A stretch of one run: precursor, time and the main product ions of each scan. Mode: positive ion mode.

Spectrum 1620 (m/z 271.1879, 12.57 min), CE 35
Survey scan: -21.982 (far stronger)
84.9582; 783 | 127.0303; 930 | 183.2218; 236 | 197.1934; 401 | 224.0352; 246 | 225.1635; 932 | 225.9923; 493 | 228.9345; 2871 | 229.8884; 3982 | 230.9721; 9999 | 234.8313; 591 | 242.7634; 405 | 247.1344; 602 | 248.0277; 362 | 248.7302; 1194 | 253.1517; 2749 | 254.0285; 866 | 255.2313; 394

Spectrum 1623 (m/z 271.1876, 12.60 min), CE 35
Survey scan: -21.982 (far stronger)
85.0632; 530 | 127.0632; 697 | 183.1245; 214 | 209.1180; 230 | 211.1220; 456 | 224.0355; 637 | 225.0318; 1296 | 229.0101; 2983 | 229.9554; 4414 | 231.0081; 9999 | 235.1218; 248 | 238.8486; 275 | 253.2420; 3772 | 254.1602; 1433

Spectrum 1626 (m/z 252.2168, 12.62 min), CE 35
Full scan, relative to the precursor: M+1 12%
207.1131; 9999 | 208.1969; 1087 | 234.9986; 249

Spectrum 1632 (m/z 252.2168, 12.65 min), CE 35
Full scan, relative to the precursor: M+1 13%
207.0649; 9999 | 208.0968; 992

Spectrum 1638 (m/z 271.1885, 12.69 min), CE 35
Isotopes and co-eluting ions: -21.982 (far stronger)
85.0551; 398 | 126.9396; 1208 | 198.8938; 216 | 224.1073; 466 | 225.0918; 850 | 227.0432; 438 | 228.9810; 3242 | 229.8894; 4899 | 230.9902; 9999 | 235.0501; 253 | 248.8194; 738 | 253.1371; 3278 | 254.0360; 1248 | 254.7950; 287

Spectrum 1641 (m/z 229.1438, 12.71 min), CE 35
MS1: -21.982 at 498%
83.0802; 384 | 101.0483; 427 | 111.0466; 648 | 129.0533; 3540 | 141.1719; 303 | 146.9341; 4294 | 183.0179; 472 | 186.9009; 1902 | 193.0463; 1269 | 211.0728; 9999 | 212.0867; 1237

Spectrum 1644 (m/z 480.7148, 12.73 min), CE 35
285.0374; 4235 | 287.0467; 1946 | 366.8627; 1798 | 379.0693; 1677 | 422.1992; 3100 | 432.8765; 3379 | 433.7903; 6020 | 434.8007; 6484 | 436.0140; 5590 | 438.8582; 9999 | 439.9518; 8695 | 444.1095; 4631 | 457.3804; 4877 | 458.7202; 4843 | 461.0977; 4995 | 461.8913; 2751 | 462.9363; 2666 | 470.4966; 2044

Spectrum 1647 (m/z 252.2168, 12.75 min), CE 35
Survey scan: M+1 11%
207.0730; 9999 | 208.1340; 1006 | 234.9977; 205

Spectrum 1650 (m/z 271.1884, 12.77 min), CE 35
85.0621; 765 | 126.9997; 992 | 136.1328; 310 | 175.1640; 357 | 211.1090; 694 | 217.2133; 348 | 225.0498; 1599 | 226.1764; 503 | 227.0623; 593 | 228.9582; 4721 | 229.9628; 6059 | 231.0172; 9999 | 241.2483; 507 | 247.0080; 752 | 251.9253; 827 | 253.0719; 3442 | 254.1013; 880 | 255.1649; 843

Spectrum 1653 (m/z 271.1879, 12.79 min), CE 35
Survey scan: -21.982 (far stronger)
85.0855; 375 | 127.0679; 1120 | 134.9322; 235 | 141.1337; 237 | 210.1864; 222 | 213.0734; 225 | 225.0191; 1487 | 226.1109; 299 | 228.9588; 2993 | 229.8724; 4614 | 230.8490; 9999 | 235.0514; 610 | 248.0775; 738 | 248.8149; 1149 | 251.9132; 1077 | 252.9989; 2971 | 253.9657; 1103 | 255.1389; 474

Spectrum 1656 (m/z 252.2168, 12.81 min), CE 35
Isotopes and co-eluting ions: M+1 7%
207.1219; 9999 | 208.1055; 1241

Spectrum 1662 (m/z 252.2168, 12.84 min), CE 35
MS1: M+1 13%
207.1102; 9999 | 208.2121; 985

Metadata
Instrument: LTQ-FT (Thermo Fisher Scientific)
Sample: blank injection
Dataset: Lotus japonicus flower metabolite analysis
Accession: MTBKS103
